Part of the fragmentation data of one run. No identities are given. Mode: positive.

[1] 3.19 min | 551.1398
```text
145.0317 Th / 7.46
153.0199 Th / 40.33
177.0542 Th / 18.08
207.0648 Th / 4.11
303.0868 Th / 100.00
304.0957 Th / 11.85
401.0667 Th / 9.80
526.9930 Th / 7.40
527.0347 Th / 4.45
551.1402 Th / 5.62
```

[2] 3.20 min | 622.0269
```text
184.9687 Th / 5.20
187.0403 Th / 3.65
228.9731 Th / 3.43
267.9470 Th / 4.43
271.0600 Th / 7.52
311.9449 Th / 5.31
317.0648 Th / 12.39
337.0958 Th / 3.54
413.9708 Th / 5.97
424.9180 Th / 3.43
443.1148 Th / 3.54
469.4626 Th / 3.43
475.9879 Th / 4.09
524.5412 Th / 3.54
529.6597 Th / 3.43
558.0178 Th / 6.09
570.7837 Th / 3.43
622.0283 Th / 100.00
```

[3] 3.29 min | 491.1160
```text
145.0282 Th / 15.86
146.0348 Th / 4.86
163.0398 Th / 7.14
177.0552 Th / 100.00
178.0608 Th / 5.57
187.1462 Th / 11.43
193.1600 Th / 6.00
205.1575 Th / 11.43
211.1736 Th / 6.85
223.1688 Th / 12.57
241.1837 Th / 11.86
296.9785 Th / 4.86
327.1227 Th / 5.00
328.0884 Th / 5.29
343.0446 Th / 4.86
346.0486 Th / 5.43
449.1498 Th / 5.43
471.2258 Th / 7.71
```

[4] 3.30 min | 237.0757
```text
84.9621 Th / 8.85
130.0445 Th / 10.16
158.9763 Th / 7.54
165.0038 Th / 6.56
176.0499 Th / 38.04
179.0341 Th / 11.15
191.0257 Th / 6.56
193.0379 Th / 7.54
194.0539 Th / 8.53
203.0388 Th / 8.53
204.0318 Th / 6.88
207.0239 Th / 11.80
209.0796 Th / 7.21
210.9286 Th / 9.51
221.0424 Th / 8.53
222.0568 Th / 34.42
230.9792 Th / 10.16
237.0790 Th / 100.00
```

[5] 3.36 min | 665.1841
```text
127.0427 Th / 3.09
153.0146 Th / 3.01
207.0790 Th / 3.47
305.0587 Th / 3.54
355.1193 Th / 3.32
355.1424 Th / 3.01
356.1192 Th / 4.30
403.1408 Th / 3.84
413.2009 Th / 3.01
501.1286 Th / 3.32
622.0148 Th / 4.37
661.5851 Th / 2.79
662.1683 Th / 11.98
662.6788 Th / 9.50
663.0814 Th / 3.09
663.1843 Th / 4.52
663.6764 Th / 2.94
665.1858 Th / 100.00
```

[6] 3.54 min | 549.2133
```text
147.0441 Th / 15.01
153.0553 Th / 35.11
165.0664 Th / 12.47
177.0549 Th / 18.07
186.0680 Th / 15.01
209.0828 Th / 31.54
229.0839 Th / 11.19
277.0802 Th / 13.75
307.1020 Th / 34.59
308.1056 Th / 23.16
337.1058 Th / 16.28
339.1242 Th / 100.00
340.1327 Th / 18.07
341.1406 Th / 12.21
370.1411 Th / 34.11
385.1391 Th / 12.98
389.1285 Th / 20.10
526.9968 Th / 30.54
```

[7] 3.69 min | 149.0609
```text
122.0198 Th / 12.71
131.0108 Th / 5.21
132.0039 Th / 12.38
149.0606 Th / 100.00
```

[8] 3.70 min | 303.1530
```text
98.0688 Th / 4.09
113.0633 Th / 3.74
150.1322 Th / 5.16
150.9860 Th / 5.16
184.0874 Th / 4.98
216.0454 Th / 4.27
226.0816 Th / 4.98
227.1069 Th / 5.16
236.1124 Th / 6.94
256.7194 Th / 5.51
265.1103 Th / 4.80
275.0501 Th / 4.98
285.1393 Th / 6.59
288.1478 Th / 4.27
289.1548 Th / 11.92
290.2350 Th / 7.29
294.1472 Th / 22.60
303.1523 Th / 100.00
```

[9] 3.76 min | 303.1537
```text
124.1164 Th / 2.07
178.1450 Th / 2.07
191.0700 Th / 2.28
211.0901 Th / 3.14
215.0642 Th / 2.57
226.1293 Th / 3.42
227.1033 Th / 2.07
241.0873 Th / 2.85
256.0990 Th / 2.42
266.0452 Th / 2.28
269.0901 Th / 2.28
285.1454 Th / 5.56
289.0114 Th / 2.50
289.1597 Th / 2.21
294.1073 Th / 2.28
294.1465 Th / 7.14
296.1615 Th / 2.28
303.1534 Th / 100.00
```

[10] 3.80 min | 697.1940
```text
358.0667 Th / 5.25
376.0756 Th / 4.83
391.0482 Th / 4.62
391.1036 Th / 100.00
392.1067 Th / 11.73
393.1104 Th / 5.11
697.1952 Th / 19.81
```

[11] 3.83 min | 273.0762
```text
133.0001 Th / 5.06
147.0435 Th / 22.91
148.0497 Th / 6.25
153.0175 Th / 31.84
153.0938 Th / 8.04
163.0333 Th / 6.55
171.0280 Th / 5.95
176.1002 Th / 8.04
201.1075 Th / 5.36
216.9664 Th / 5.06
230.9918 Th / 5.95
234.9458 Th / 7.14
257.1411 Th / 5.65
273.0790 Th / 100.00
```

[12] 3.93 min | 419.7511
```text
137.1335 Th / 17.65
205.1037 Th / 13.49
249.0586 Th / 16.61
297.6925 Th / 21.11
314.6816 Th / 18.33
346.2082 Th / 23.18
347.2137 Th / 17.30
363.1644 Th / 17.65
363.2071 Th / 18.33
363.7203 Th / 14.88
371.2236 Th / 16.96
371.7299 Th / 29.08
384.2400 Th / 25.95
405.7551 Th / 27.69
406.2516 Th / 20.07
417.1348 Th / 12.81
418.2252 Th / 15.92
419.7539 Th / 100.00
```

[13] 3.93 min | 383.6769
```text
195.0770 Th / 8.70
195.1160 Th / 8.18
213.1084 Th / 7.93
219.0485 Th / 8.18
262.1777 Th / 13.05
288.1475 Th / 7.42
298.1291 Th / 6.90
317.0738 Th / 7.93
318.1312 Th / 7.67
320.0895 Th / 7.67
348.9676 Th / 6.90
351.1588 Th / 7.67
368.6690 Th / 14.83
374.6643 Th / 16.37
375.1809 Th / 14.58
377.1581 Th / 8.18
382.0887 Th / 6.90
383.6778 Th / 100.00
```

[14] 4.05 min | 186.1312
```text
77.0029 Th / 9.93
114.9732 Th / 7.88
117.0548 Th / 5.48
118.9401 Th / 10.61
127.0948 Th / 8.22
128.9524 Th / 8.91
141.0904 Th / 7.19
144.9857 Th / 8.22
145.1052 Th / 8.56
159.0238 Th / 6.85
163.0043 Th / 9.59
163.1169 Th / 100.00
165.1110 Th / 6.51
168.1457 Th / 5.48
181.1244 Th / 35.96
181.9982 Th / 8.91
186.1317 Th / 29.79
```

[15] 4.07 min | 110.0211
```text
81.0358 Th / 13.45
87.0058 Th / 100.00
96.0098 Th / 47.36
99.0158 Th / 15.78
```

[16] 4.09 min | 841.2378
```text
127.0402 Th / 12.35
145.0498 Th / 13.34
187.0564 Th / 4.72
271.0808 Th / 8.15
361.0494 Th / 4.88
376.0767 Th / 4.88
391.1026 Th / 100.00
392.1024 Th / 18.07
393.1148 Th / 7.47
838.4968 Th / 33.91
839.4852 Th / 17.60
841.2424 Th / 24.01
```

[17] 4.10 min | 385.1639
```text
123.0452 Th / 12.45
193.1138 Th / 8.45
214.0222 Th / 12.00
215.0346 Th / 41.33
220.9846 Th / 14.66
231.0527 Th / 9.78
243.0135 Th / 9.33
249.0973 Th / 11.55
262.8253 Th / 8.00
325.1344 Th / 9.33
339.0704 Th / 9.78
354.9064 Th / 8.00
355.1295 Th / 8.00
372.0727 Th / 12.00
372.1063 Th / 12.45
373.1282 Th / 9.33
383.0850 Th / 12.45
385.1602 Th / 100.00
```

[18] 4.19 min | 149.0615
```text
102.0068 Th / 9.28
105.0314 Th / 18.90
115.0563 Th / 8.25
122.0188 Th / 7.56
124.9594 Th / 9.28
125.0024 Th / 8.25
128.0180 Th / 8.59
130.0084 Th / 8.25
130.1591 Th / 4.12
131.9985 Th / 4.81
149.0612 Th / 100.00
```

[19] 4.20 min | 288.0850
```text
98.0582 Th / 7.71
166.0321 Th / 10.39
197.0464 Th / 9.50
202.0533 Th / 7.71
230.0459 Th / 17.50
231.0523 Th / 5.64
235.9476 Th / 6.82
240.9090 Th / 5.04
241.0332 Th / 5.34
241.0770 Th / 6.23
244.0657 Th / 5.64
245.0741 Th / 10.09
271.1686 Th / 7.71
273.0626 Th / 74.17
274.0684 Th / 6.23
275.0602 Th / 9.79
281.9092 Th / 5.34
288.0857 Th / 100.00
```

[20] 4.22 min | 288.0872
```text
90.9812 Th / 6.34
183.1655 Th / 4.88
184.0393 Th / 10.24
197.0417 Th / 4.39
201.0456 Th / 4.88
216.0658 Th / 6.59
220.9319 Th / 4.39
232.0475 Th / 5.85
244.0601 Th / 10.49
245.0674 Th / 4.39
258.9143 Th / 6.83
262.0405 Th / 7.56
267.0190 Th / 4.88
272.0520 Th / 4.64
273.0299 Th / 7.56
273.0622 Th / 86.57
274.0687 Th / 14.64
288.0852 Th / 100.00
```

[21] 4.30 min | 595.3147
```text
146.0586 Th / 22.66
174.1294 Th / 19.21
177.0511 Th / 8.62
231.1132 Th / 8.62
259.1454 Th / 31.52
260.1453 Th / 8.62
282.1136 Th / 19.70
295.1653 Th / 11.82
299.1361 Th / 17.74
301.1582 Th / 11.08
327.1411 Th / 9.36
337.1052 Th / 11.58
395.1924 Th / 9.85
414.2354 Th / 11.58
415.2439 Th / 8.62
440.2158 Th / 43.60
562.1702 Th / 8.13
595.3129 Th / 100.00
```

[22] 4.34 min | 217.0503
```text
151.9784 Th / 9.86
169.9420 Th / 7.62
174.9520 Th / 5.38
180.8649 Th / 13.00
181.8876 Th / 7.62
182.0834 Th / 6.28
182.1031 Th / 8.97
193.0058 Th / 5.83
198.9786 Th / 14.36
202.0130 Th / 22.42
217.0495 Th / 100.00
```

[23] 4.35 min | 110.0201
```text
78.0004 Th / 29.88
86.9942 Th / 12.81
87.0066 Th / 51.81
88.0083 Th / 22.56
88.0252 Th / 17.69
96.0111 Th / 100.00
108.0167 Th / 18.30
```

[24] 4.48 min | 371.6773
```text
187.0840 Th / 7.69
228.0927 Th / 5.18
235.0879 Th / 4.61
253.1210 Th / 4.20
259.9438 Th / 4.48
261.1158 Th / 7.41
279.1231 Th / 5.45
293.1173 Th / 5.87
315.0986 Th / 5.45
327.1706 Th / 4.34
327.6546 Th / 9.93
328.1604 Th / 6.29
328.6555 Th / 11.05
340.6579 Th / 11.89
349.6673 Th / 5.73
353.6695 Th / 5.87
362.6687 Th / 4.61
371.6774 Th / 100.00
```

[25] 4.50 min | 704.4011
```text
185.1288 Th / 14.22
205.0999 Th / 15.20
207.0643 Th / 17.15
215.1048 Th / 13.72
247.1452 Th / 16.66
249.1284 Th / 20.09
306.1483 Th / 25.00
318.1868 Th / 14.22
355.2328 Th / 24.51
365.0165 Th / 19.12
367.2355 Th / 24.02
369.2080 Th / 22.55
391.2485 Th / 17.15
407.1907 Th / 22.55
419.2271 Th / 18.14
503.2369 Th / 15.69
563.1660 Th / 15.69
704.4001 Th / 100.00
```

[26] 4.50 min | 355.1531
```text
90.0459 Th / 4.86
119.0086 Th / 4.40
127.0415 Th / 5.33
185.0191 Th / 7.87
211.0949 Th / 4.17
220.0872 Th / 6.02
294.9747 Th / 4.86
305.0023 Th / 4.17
328.9970 Th / 4.17
332.2195 Th / 6.25
335.2999 Th / 4.86
337.0417 Th / 4.17
337.1086 Th / 5.09
337.2349 Th / 5.79
352.9071 Th / 3.70
353.1306 Th / 5.09
353.2321 Th / 28.93
355.1482 Th / 100.00
```

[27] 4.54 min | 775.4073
```text
278.0924 Th / 1.47
327.1701 Th / 1.56
396.1937 Th / 3.26
396.6987 Th / 2.14
397.2253 Th / 1.79
464.2231 Th / 2.77
505.0654 Th / 1.61
577.3162 Th / 2.14
599.2770 Th / 1.52
627.3171 Th / 1.96
634.6935 Th / 1.47
747.4226 Th / 8.97
748.4241 Th / 4.11
754.4303 Th / 6.52
755.4137 Th / 2.63
758.3779 Th / 2.10
772.4092 Th / 2.19
775.4113 Th / 100.00
```

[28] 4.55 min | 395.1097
```text
127.0974 Th / 29.20
236.0734 Th / 28.47
254.1782 Th / 23.35
263.1116 Th / 23.35
264.1134 Th / 32.13
297.1476 Th / 66.41
306.1653 Th / 27.00
325.6562 Th / 49.63
351.6903 Th / 25.54
373.2050 Th / 28.47
373.6809 Th / 25.54
382.1989 Th / 91.99
387.2170 Th / 27.73
387.6790 Th / 75.20
388.2159 Th / 46.00
393.1286 Th / 24.08
393.2899 Th / 27.00
395.1149 Th / 100.00
```

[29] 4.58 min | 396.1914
```text
217.0961 Th / 4.70
236.0711 Th / 3.81
260.1241 Th / 3.06
272.1139 Th / 2.69
273.0888 Th / 3.73
290.1351 Th / 3.51
306.1538 Th / 6.20
329.6634 Th / 3.13
333.6638 Th / 2.98
340.6707 Th / 3.88
360.1965 Th / 2.98
373.6844 Th / 6.34
374.1902 Th / 3.51
382.1930 Th / 11.72
382.6961 Th / 7.54
387.1864 Th / 3.21
387.6855 Th / 9.55
396.1950 Th / 100.00
```

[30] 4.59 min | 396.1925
```text
177.0582 Th / 5.58
225.0131 Th / 4.38
232.0269 Th / 3.39
249.0879 Th / 3.61
259.0994 Th / 4.05
272.1068 Th / 3.28
274.9534 Th / 3.50
293.1343 Th / 3.61
312.1645 Th / 3.83
324.6606 Th / 3.28
325.1599 Th / 4.16
371.0262 Th / 3.39
373.6829 Th / 7.44
382.1991 Th / 10.72
382.6968 Th / 15.65
387.6750 Th / 6.02
388.7149 Th / 5.58
396.1935 Th / 100.00
```

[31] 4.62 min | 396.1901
```text
86.0970 Th / 12.50
115.0832 Th / 9.77
123.0061 Th / 10.16
177.1160 Th / 13.28
194.1224 Th / 10.16
195.1738 Th / 18.36
206.9438 Th / 10.16
219.0468 Th / 16.02
225.0152 Th / 13.67
226.9017 Th / 10.55
277.1255 Th / 10.16
299.1673 Th / 9.38
329.1054 Th / 10.94
340.9772 Th / 8.98
373.6807 Th / 11.33
378.3198 Th / 9.38
389.2017 Th / 8.98
396.1866 Th / 100.00
```

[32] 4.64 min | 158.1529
```text
90.9747 Th / 9.30
97.0075 Th / 6.98
106.9982 Th / 9.69
108.9879 Th / 8.14
115.0393 Th / 5.04
116.0717 Th / 7.75
125.0020 Th / 15.50
158.1546 Th / 100.00
```

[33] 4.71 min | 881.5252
```text
217.1325 Th / 8.69
240.1296 Th / 7.11
245.1335 Th / 8.53
290.7914 Th / 6.48
337.1880 Th / 14.38
422.2782 Th / 6.32
450.2774 Th / 11.22
510.2733 Th / 10.11
521.3082 Th / 10.74
582.3127 Th / 6.00
620.3790 Th / 16.75
670.3561 Th / 6.00
765.4286 Th / 12.32
854.0194 Th / 6.16
858.4914 Th / 12.32
864.5040 Th / 100.00
865.4915 Th / 40.60
866.4839 Th / 12.95
```

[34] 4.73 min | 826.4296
```text
248.1316 Th / 9.11
256.1412 Th / 17.96
281.1631 Th / 9.38
284.1419 Th / 27.34
298.1296 Th / 9.11
320.0032 Th / 9.38
414.4967 Th / 13.13
415.1859 Th / 28.42
427.1653 Th / 11.53
528.2770 Th / 12.34
599.2979 Th / 8.85
600.8676 Th / 10.72
684.3799 Th / 10.99
727.3067 Th / 9.11
727.3610 Th / 9.38
780.4476 Th / 22.25
781.4498 Th / 10.46
826.4273 Th / 100.00
```

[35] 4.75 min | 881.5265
```text
266.1496 Th / 16.30
417.6811 Th / 7.49
450.2777 Th / 14.61
493.3448 Th / 9.55
521.3019 Th / 18.54
522.3113 Th / 10.86
581.3014 Th / 9.74
620.3729 Th / 22.09
621.3816 Th / 14.79
766.4357 Th / 9.55
767.4423 Th / 8.99
803.4344 Th / 7.49
858.4896 Th / 8.61
864.5001 Th / 100.00
865.4954 Th / 47.56
866.5026 Th / 10.49
878.6638 Th / 6.93
879.1346 Th / 7.12
```

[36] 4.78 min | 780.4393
```text
256.1478 Th / 35.42
271.1409 Th / 9.09
284.1368 Th / 31.67
285.1386 Th / 9.41
339.1932 Th / 16.93
384.2096 Th / 9.72
397.2201 Th / 26.34
434.8866 Th / 11.91
510.3142 Th / 9.41
530.2977 Th / 9.09
554.2911 Th / 10.97
639.3607 Th / 15.67
643.1046 Th / 10.66
667.3604 Th / 14.42
748.3953 Th / 10.35
776.3937 Th / 31.98
777.4014 Th / 16.30
780.4462 Th / 100.00
```

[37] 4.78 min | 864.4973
```text
240.1348 Th / 21.11
252.0684 Th / 12.11
266.1520 Th / 34.94
309.1912 Th / 11.07
325.0625 Th / 11.42
326.0760 Th / 10.72
337.1870 Th / 40.82
422.2756 Th / 13.15
424.2672 Th / 10.72
450.2735 Th / 20.07
510.2652 Th / 14.54
521.2991 Th / 10.72
523.3284 Th / 11.77
552.5723 Th / 16.26
581.3129 Th / 13.84
620.3712 Th / 24.91
765.4226 Th / 18.69
864.4943 Th / 100.00
```

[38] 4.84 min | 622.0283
```text
148.9397 Th / 5.71
150.9336 Th / 5.18
186.9663 Th / 5.00
204.9754 Th / 4.82
223.9336 Th / 5.36
225.0419 Th / 4.82
243.9416 Th / 4.82
246.9245 Th / 9.28
349.9445 Th / 5.89
393.9765 Th / 8.04
415.9677 Th / 4.82
452.7316 Th / 4.82
457.9930 Th / 5.18
458.2587 Th / 5.89
475.9921 Th / 5.00
499.1084 Th / 4.64
540.0040 Th / 13.39
622.0298 Th / 100.00
```

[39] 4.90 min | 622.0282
```text
230.9139 Th / 4.24
243.9461 Th / 5.34
245.9372 Th / 7.69
247.9331 Th / 8.48
260.0611 Th / 5.49
269.9374 Th / 4.55
287.9471 Th / 6.12
331.9565 Th / 7.69
334.9627 Th / 4.39
337.1101 Th / 4.24
373.9703 Th / 5.18
475.9911 Th / 5.18
477.9469 Th / 4.08
528.1884 Th / 4.24
539.9658 Th / 3.77
540.0071 Th / 12.40
602.7323 Th / 4.55
622.0286 Th / 100.00
```

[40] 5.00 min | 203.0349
```text
93.0743 Th / 22.14
95.0830 Th / 18.32
97.9686 Th / 17.56
130.0192 Th / 23.66
131.0466 Th / 16.02
133.9724 Th / 12.97
147.0424 Th / 100.00
149.1378 Th / 26.71
159.0361 Th / 12.21
162.0846 Th / 12.21
163.0067 Th / 13.74
184.9575 Th / 18.32
187.0397 Th / 14.50
188.0446 Th / 17.56
197.0424 Th / 11.45
```

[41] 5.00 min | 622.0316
```text
125.9917 Th / 7.10
241.9471 Th / 5.05
254.9232 Th / 5.05
289.9469 Th / 7.48
290.9151 Th / 5.42
311.9643 Th / 7.10
331.9568 Th / 9.16
332.9765 Th / 5.42
371.9739 Th / 6.92
393.9752 Th / 6.54
413.0346 Th / 5.80
413.9754 Th / 6.54
456.9976 Th / 5.23
476.8412 Th / 5.80
511.0293 Th / 5.23
540.0137 Th / 16.26
587.9921 Th / 6.54
622.0292 Th / 100.00
```

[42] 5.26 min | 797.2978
```text
395.0702 Th / 4.86
395.1047 Th / 5.43
395.1684 Th / 100.00
396.1721 Th / 17.42
425.1180 Th / 12.40
426.1230 Th / 6.60
```

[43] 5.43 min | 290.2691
```text
90.9784 Th / 14.77
104.0680 Th / 6.25
106.0877 Th / 11.36
157.0174 Th / 5.11
208.1446 Th / 5.40
231.0210 Th / 6.82
242.2398 Th / 11.65
246.2392 Th / 7.95
251.0733 Th / 5.40
257.1226 Th / 5.68
258.9401 Th / 5.68
263.1924 Th / 7.39
266.9841 Th / 5.97
272.0165 Th / 5.11
273.0652 Th / 10.23
276.9448 Th / 7.67
288.2910 Th / 5.68
290.2732 Th / 100.00
```

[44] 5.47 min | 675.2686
```text
429.1296 Th / 18.60
482.1681 Th / 18.14
483.1675 Th / 25.12
496.1828 Th / 19.07
514.1940 Th / 27.91
515.2020 Th / 28.83
525.1736 Th / 25.59
528.1901 Th / 23.25
529.2170 Th / 19.53
556.1910 Th / 26.51
569.2086 Th / 19.07
601.2421 Th / 18.14
603.2355 Th / 23.25
629.2185 Th / 100.00
630.2274 Th / 22.79
647.2372 Th / 54.88
649.2662 Th / 19.53
675.2644 Th / 57.23
```

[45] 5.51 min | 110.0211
```text
87.0033 Th / 57.47
88.0205 Th / 7.78
96.0091 Th / 100.00
98.0156 Th / 6.59
```

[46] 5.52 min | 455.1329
```text
125.0034 Th / 8.31
214.8844 Th / 10.22
252.9409 Th / 6.07
318.9307 Th / 5.75
318.9803 Th / 6.07
324.8348 Th / 7.03
350.9080 Th / 6.39
352.9776 Th / 6.39
394.9638 Th / 7.67
396.9923 Th / 6.39
397.0870 Th / 9.27
420.3344 Th / 6.39
425.0902 Th / 13.73
426.0843 Th / 15.98
440.1107 Th / 14.70
441.0927 Th / 5.75
452.1747 Th / 5.75
455.1350 Th / 100.00
```

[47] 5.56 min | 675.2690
```text
103.0762 Th / 6.95
226.9612 Th / 6.48
445.2078 Th / 6.95
472.1686 Th / 17.13
474.1657 Th / 11.80
497.1763 Th / 8.33
503.2202 Th / 6.71
542.1915 Th / 6.48
545.2358 Th / 9.49
573.2321 Th / 29.39
576.2640 Th / 6.95
605.2747 Th / 7.64
633.2605 Th / 45.83
633.3137 Th / 6.95
634.2545 Th / 48.85
635.2559 Th / 8.33
636.2684 Th / 12.27
675.2636 Th / 100.00
```

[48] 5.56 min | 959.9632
```text
334.3864 Th / 12.02
359.1599 Th / 10.10
391.0383 Th / 9.61
455.4632 Th / 9.61
516.2224 Th / 9.61
519.1623 Th / 10.10
574.8032 Th / 10.10
594.1874 Th / 11.06
644.0368 Th / 15.38
702.8008 Th / 10.58
768.5039 Th / 11.06
831.8052 Th / 12.02
851.5754 Th / 11.54
899.6759 Th / 11.06
899.8377 Th / 10.10
922.0150 Th / 12.02
957.4752 Th / 10.10
959.9765 Th / 100.00
```

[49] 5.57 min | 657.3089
```text
169.0830 Th / 2.42
187.0908 Th / 2.16
189.1003 Th / 1.99
227.0922 Th / 7.60
227.1287 Th / 5.44
245.1375 Th / 4.41
262.9186 Th / 2.42
267.1255 Th / 4.32
280.3392 Th / 2.77
300.9146 Th / 2.07
337.1010 Th / 2.33
358.1349 Th / 2.68
413.1740 Th / 21.52
453.2063 Th / 6.57
454.2321 Th / 3.54
513.7626 Th / 2.42
565.9069 Th / 2.25
657.3113 Th / 100.00
```

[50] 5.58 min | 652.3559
```text
111.0457 Th / 23.86
124.0843 Th / 15.22
129.0560 Th / 32.52
169.0841 Th / 17.29
187.0983 Th / 56.40
227.1269 Th / 18.52
245.1390 Th / 100.00
246.1381 Th / 19.75
337.1016 Th / 66.26
373.1880 Th / 34.57
413.1722 Th / 35.79
431.2274 Th / 25.51
501.2420 Th / 13.17
559.2866 Th / 20.98
607.8939 Th / 14.40
617.3133 Th / 36.21
618.3290 Th / 46.92
652.3518 Th / 27.98
```

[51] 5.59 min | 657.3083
```text
90.9787 Th / 1.97
187.0954 Th / 2.12
227.0898 Th / 5.41
245.1369 Th / 3.29
267.1169 Th / 1.97
310.9335 Th / 2.12
337.1085 Th / 2.56
338.1100 Th / 2.27
345.0930 Th / 2.19
383.2056 Th / 3.36
386.8755 Th / 2.63
413.1799 Th / 11.62
453.2136 Th / 8.62
467.0368 Th / 1.97
480.6712 Th / 2.78
570.6824 Th / 2.12
619.3168 Th / 2.56
657.3094 Th / 100.00
```

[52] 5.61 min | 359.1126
```text
147.0473 Th / 14.53
158.9306 Th / 23.26
163.0420 Th / 41.86
165.0618 Th / 23.26
215.0547 Th / 15.12
222.7724 Th / 14.53
270.0620 Th / 16.86
272.9087 Th / 15.70
282.0467 Th / 16.28
286.0823 Th / 15.70
297.1498 Th / 16.86
298.0858 Th / 100.00
302.8942 Th / 18.02
310.0586 Th / 14.53
326.0795 Th / 65.12
329.0669 Th / 18.60
343.0738 Th / 16.86
344.0864 Th / 40.70
```

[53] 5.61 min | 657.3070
```text
185.0232 Th / 2.55
190.9254 Th / 2.55
227.0902 Th / 8.77
245.1401 Th / 8.65
247.1443 Th / 2.55
274.9103 Th / 3.22
337.1386 Th / 4.22
355.1288 Th / 5.22
413.1732 Th / 13.21
414.1738 Th / 2.77
433.2323 Th / 2.77
453.2236 Th / 8.54
476.8142 Th / 2.55
510.7726 Th / 3.00
576.8194 Th / 4.11
619.7243 Th / 4.33
654.3649 Th / 4.88
657.3138 Th / 100.00
```

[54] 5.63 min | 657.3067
```text
169.0846 Th / 6.35
187.0964 Th / 6.35
227.0851 Th / 8.94
245.1374 Th / 4.53
251.0656 Th / 4.14
267.1121 Th / 4.14
285.0278 Th / 4.02
311.0478 Th / 5.31
340.9643 Th / 4.53
349.6900 Th / 4.02
413.1808 Th / 19.43
453.2121 Th / 9.45
494.9403 Th / 4.28
528.7368 Th / 4.28
564.7804 Th / 4.53
610.7641 Th / 4.28
619.3466 Th / 3.37
657.3127 Th / 100.00
```

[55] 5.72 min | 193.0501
```text
133.0899 Th / 14.87
134.0695 Th / 6.30
135.0449 Th / 15.77
136.0548 Th / 11.26
168.9398 Th / 15.77
170.9693 Th / 10.81
178.0322 Th / 12.16
180.9477 Th / 10.36
181.9811 Th / 14.42
187.0615 Th / 14.42
189.9856 Th / 5.40
193.0480 Th / 100.00
```

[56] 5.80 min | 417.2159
```text
119.0484 Th / 3.08
190.0899 Th / 3.64
208.0678 Th / 4.01
229.0578 Th / 2.61
233.0838 Th / 2.52
267.1092 Th / 2.52
273.0994 Th / 2.42
301.1279 Th / 2.42
311.9536 Th / 2.61
332.6603 Th / 2.61
351.6800 Th / 2.61
374.7076 Th / 2.98
389.0891 Th / 13.71
390.0758 Th / 2.71
394.7061 Th / 3.17
403.2307 Th / 2.42
404.1073 Th / 3.08
417.2173 Th / 100.00
```

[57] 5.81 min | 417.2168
```text
119.0896 Th / 7.51
140.9162 Th / 5.07
234.1036 Th / 5.55
235.1253 Th / 5.72
290.1418 Th / 6.70
302.0760 Th / 7.03
316.6942 Th / 5.23
322.6529 Th / 5.07
344.0746 Th / 7.51
346.0716 Th / 6.37
346.1909 Th / 6.86
352.1752 Th / 4.74
361.1546 Th / 6.21
371.0767 Th / 8.17
389.0811 Th / 18.63
395.2369 Th / 4.74
404.1139 Th / 14.87
417.2173 Th / 100.00
```

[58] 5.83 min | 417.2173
```text
170.0878 Th / 7.05
182.0620 Th / 6.29
268.1006 Th / 7.24
271.7812 Th / 5.52
285.8517 Th / 7.62
291.1535 Th / 5.52
300.0616 Th / 7.43
300.9164 Th / 9.52
346.0728 Th / 13.71
347.9476 Th / 6.29
351.1875 Th / 5.91
355.1524 Th / 7.24
374.0660 Th / 5.33
374.1849 Th / 6.29
389.0863 Th / 29.52
390.0902 Th / 6.67
408.7254 Th / 5.71
417.2129 Th / 100.00
```

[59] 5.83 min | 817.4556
```text
279.7912 Th / 3.96
417.7185 Th / 3.05
449.2509 Th / 3.17
559.3221 Th / 3.17
564.2928 Th / 3.39
577.9976 Th / 3.85
650.4664 Th / 5.43
670.8361 Th / 3.17
676.3823 Th / 6.00
683.3922 Th / 3.05
703.3882 Th / 4.75
714.0844 Th / 3.51
789.4608 Th / 3.96
790.4265 Th / 3.62
790.4693 Th / 6.34
796.4470 Th / 3.28
799.4596 Th / 4.64
817.4525 Th / 100.00
```

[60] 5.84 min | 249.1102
```text
173.1311 Th / 7.11
174.0690 Th / 11.30
206.9770 Th / 15.89
215.0283 Th / 7.53
224.9625 Th / 18.41
229.0964 Th / 5.86
249.1107 Th / 100.00
```

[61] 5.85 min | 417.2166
```text
207.0167 Th / 10.04
279.9301 Th / 16.99
290.0965 Th / 14.67
290.1276 Th / 13.12
292.9615 Th / 15.83
318.1615 Th / 10.42
331.0465 Th / 11.58
332.1705 Th / 10.81
343.0725 Th / 13.90
346.0779 Th / 17.37
360.6753 Th / 11.20
361.0873 Th / 17.37
369.7374 Th / 11.58
389.0877 Th / 67.58
401.1622 Th / 13.51
403.7328 Th / 14.67
404.1155 Th / 11.58
417.2155 Th / 100.00
```

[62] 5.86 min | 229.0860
```text
83.0860 Th / 5.86
84.0941 Th / 4.39
139.0549 Th / 5.65
147.0440 Th / 6.70
159.0476 Th / 8.37
175.0404 Th / 27.83
176.0453 Th / 8.79
181.9511 Th / 6.07
186.0643 Th / 4.39
187.0345 Th / 7.74
189.0522 Th / 6.07
193.1590 Th / 6.07
199.0394 Th / 5.23
200.0454 Th / 4.39
201.0601 Th / 8.16
204.9663 Th / 6.90
214.0635 Th / 8.16
229.0845 Th / 100.00
```

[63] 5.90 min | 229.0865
```text
119.0459 Th / 4.57
120.0815 Th / 5.82
146.0681 Th / 4.78
149.0637 Th / 5.61
157.0568 Th / 5.82
159.0486 Th / 4.16
175.0381 Th / 11.85
176.0468 Th / 5.82
186.0706 Th / 5.61
186.0919 Th / 4.78
186.9524 Th / 4.99
187.0405 Th / 9.36
201.0581 Th / 4.37
211.0945 Th / 4.37
211.9886 Th / 5.20
212.0859 Th / 4.37
213.1930 Th / 7.28
229.0868 Th / 100.00
```

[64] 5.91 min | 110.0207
```text
87.0041 Th / 100.00
95.0157 Th / 17.19
96.0108 Th / 61.96
97.0117 Th / 11.98
97.0277 Th / 11.98
98.0162 Th / 14.06
99.0155 Th / 38.55
105.0221 Th / 21.35
107.0224 Th / 14.59
```

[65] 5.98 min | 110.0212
```text
77.0006 Th / 17.57
87.0052 Th / 100.00
90.0569 Th / 5.40
95.0179 Th / 12.61
96.0094 Th / 95.95
98.0168 Th / 10.81
99.0138 Th / 9.01
99.9482 Th / 11.26
105.0139 Th / 12.61
106.0151 Th / 14.87
```

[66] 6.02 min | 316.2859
```text
95.0848 Th / 4.59
107.0509 Th / 6.88
115.0733 Th / 4.59
118.9973 Th / 3.61
135.0046 Th / 4.59
149.0603 Th / 36.55
162.9108 Th / 4.92
163.0339 Th / 9.51
163.1472 Th / 5.25
219.1991 Th / 6.07
258.0899 Th / 5.41
269.2613 Th / 5.41
280.2659 Th / 13.61
281.2659 Th / 3.28
286.8845 Th / 4.92
298.2827 Th / 4.59
299.2687 Th / 6.72
316.2887 Th / 100.00
```

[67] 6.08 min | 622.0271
```text
178.0561 Th / 5.03
227.9352 Th / 5.03
246.9234 Th / 7.16
247.9327 Th / 7.16
269.9361 Th / 6.57
289.9372 Th / 6.57
347.9587 Th / 7.93
353.9023 Th / 5.22
354.9463 Th / 5.42
393.9768 Th / 9.09
455.9844 Th / 7.35
475.9491 Th / 5.80
475.9955 Th / 7.74
538.8181 Th / 5.22
540.0134 Th / 15.28
558.0167 Th / 6.38
619.4062 Th / 5.22
622.0293 Th / 100.00
```

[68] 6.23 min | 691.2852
```text
163.0623 Th / 4.17
219.1030 Th / 4.38
224.0081 Th / 14.07
225.0156 Th / 13.66
243.2052 Th / 5.21
261.2193 Th / 13.77
353.2682 Th / 17.93
377.1368 Th / 100.00
378.1385 Th / 12.30
534.7637 Th / 4.17
```

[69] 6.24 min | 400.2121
```text
93.0657 Th / 15.54
121.1023 Th / 14.07
135.0055 Th / 23.79
135.1165 Th / 11.65
153.1298 Th / 100.00
154.1288 Th / 11.65
176.0509 Th / 9.71
203.0306 Th / 24.27
257.9185 Th / 11.16
296.8782 Th / 9.71
345.2881 Th / 8.74
347.0757 Th / 13.59
358.1583 Th / 12.62
371.1772 Th / 10.68
377.1422 Th / 15.54
386.1359 Th / 13.11
389.0588 Th / 11.16
400.2084 Th / 29.61
```

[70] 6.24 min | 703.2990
```text
365.1085 Th / 3.98
484.1718 Th / 4.57
497.1776 Th / 11.60
498.1932 Th / 7.50
499.1911 Th / 5.37
537.3039 Th / 6.23
538.3121 Th / 5.44
556.1866 Th / 3.91
631.2255 Th / 4.71
657.2473 Th / 10.61
658.2593 Th / 19.63
659.2610 Th / 10.41
685.2885 Th / 7.69
699.3553 Th / 21.29
700.3593 Th / 40.58
701.3128 Th / 3.98
701.3589 Th / 12.87
703.2972 Th / 100.00
```

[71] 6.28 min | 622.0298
```text
125.9905 Th / 4.40
128.0238 Th / 4.21
148.9653 Th / 4.97
176.9422 Th / 5.74
181.9541 Th / 4.97
185.9482 Th / 5.74
204.9752 Th / 4.59
248.9805 Th / 4.78
269.9373 Th / 5.74
274.9315 Th / 8.98
309.9518 Th / 5.55
331.9516 Th / 7.07
337.0987 Th / 5.16
539.9981 Th / 9.94
540.7008 Th / 4.40
558.0228 Th / 8.41
609.1806 Th / 4.78
622.0350 Th / 100.00
```

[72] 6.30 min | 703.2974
```text
371.0828 Th / 10.66
371.1132 Th / 28.98
389.1244 Th / 22.94
482.1707 Th / 7.85
497.1841 Th / 26.15
498.1848 Th / 9.25
515.2065 Th / 9.25
556.1958 Th / 15.89
573.2189 Th / 9.45
581.1666 Th / 8.85
616.2127 Th / 8.25
657.2388 Th / 8.45
658.2601 Th / 11.87
659.2651 Th / 21.53
685.2828 Th / 8.45
685.3094 Th / 8.05
686.2684 Th / 8.65
703.3002 Th / 100.00
```

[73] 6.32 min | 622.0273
```text
131.1279 Th / 5.53
182.9754 Th / 13.05
185.0686 Th / 7.31
204.9388 Th / 5.53
208.9335 Th / 5.53
274.9382 Th / 9.48
331.9468 Th / 6.92
387.2968 Th / 5.53
415.9697 Th / 7.51
445.2211 Th / 6.13
455.9972 Th / 5.53
478.9948 Th / 7.51
517.1214 Th / 5.53
540.0256 Th / 9.88
562.4909 Th / 11.66
571.5833 Th / 5.53
618.2857 Th / 5.73
622.0259 Th / 100.00
```

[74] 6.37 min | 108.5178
```text
95.5120 Th / 12.36
96.0114 Th / 23.95
97.5118 Th / 14.67
98.5127 Th / 100.00
```

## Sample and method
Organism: Citrus sinensis
Acquired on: maXis 4G
Study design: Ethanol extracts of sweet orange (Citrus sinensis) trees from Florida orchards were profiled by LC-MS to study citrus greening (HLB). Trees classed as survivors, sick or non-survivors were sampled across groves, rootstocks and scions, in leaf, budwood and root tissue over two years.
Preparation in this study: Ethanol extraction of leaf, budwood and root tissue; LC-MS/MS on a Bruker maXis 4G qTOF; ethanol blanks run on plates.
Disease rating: 2
Strain: Ruby Red scion
Genotype: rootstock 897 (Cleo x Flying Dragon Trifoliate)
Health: Survivor
Setting: orchard grove
Material: Budwood
Extract: ethanol
Title: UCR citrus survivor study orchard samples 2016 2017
